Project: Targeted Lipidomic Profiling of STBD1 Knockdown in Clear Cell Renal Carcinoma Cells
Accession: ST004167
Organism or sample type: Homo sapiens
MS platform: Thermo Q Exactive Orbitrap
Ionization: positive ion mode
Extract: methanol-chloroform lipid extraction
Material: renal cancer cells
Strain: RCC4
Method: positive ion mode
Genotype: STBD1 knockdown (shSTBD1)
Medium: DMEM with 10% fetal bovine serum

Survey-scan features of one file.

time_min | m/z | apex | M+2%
15.82 | 1430.0117 | 3.1e5 | 42
15.82 | 1451.9933 | 2.9e5 | -
15.82 | 972.8019 | 2.0e5 | -
15.82 | 977.7573 | 1.5e5 | -
15.82 | 1473.9731 | 1.1e5 | -
15.82 | 1403.9975 | 1.0e5 | 34
15.82 | 1495.9586 | 9.2e4 | -
15.82 | 1425.9772 | 8.7e4 | -
15.82 | 1421.0217 | 8.6e4 | 50
15.82 | 837.6947 | 5.3e4 | -
15.82 | 459.2491 | 4.2e4 | -
15.82 | 428.3849 | 4.0e4 | -
15.82 | 1469.9414 | 3.2e4 | -
15.82 | 1447.9586 | 2.9e4 | -
15.82 | 1400.9658 | 2.6e4 | -
15.84 | 827.8693 | 3.5e5 | -
15.84 | 832.7390 | 8.7e4 | -
15.84 | 1580.9339 | 3.8e4 | -
15.84 | 1554.9179 | 2.6e4 | -
15.84 | 722.5278 | 2.2e4 | -
15.87 | 870.7549 | 5.3e5 | -
15.87 | 875.7102 | 3.9e5 | -
15.87 | 1473.0539 | 3.4e5 | 45
15.87 | 1456.0279 | 3.2e5 | 45
15.87 | 1478.0090 | 2.5e5 | 50
15.87 | 844.7394 | 2.1e5 | -
15.87 | 1499.9902 | 1.4e5 | -
15.87 | 1521.9723 | 1.0e5 | -
15.87 | 858.7547 | 7.1e4 | -
15.87 | 891.6850 | 5.5e4 | -
15.87 | 353.1119 | 3.0e4 | -
15.87 | 1579.9305 | 2.4e4 | -
15.90 | 757.6686 | 9.8e4 | -
15.90 | 473.2650 | 9.1e4 | -
15.90 | 627.5349 | 7.8e4 | -
15.90 | 863.7101 | 5.5e4 | -
15.90 | 497.4245 | 2.5e4 | -
15.90 | 344.3159 | 2.3e4 | -
15.92 | 815.6528 | 3.0e5 | -
15.92 | 878.8181 | 1.9e5 | -
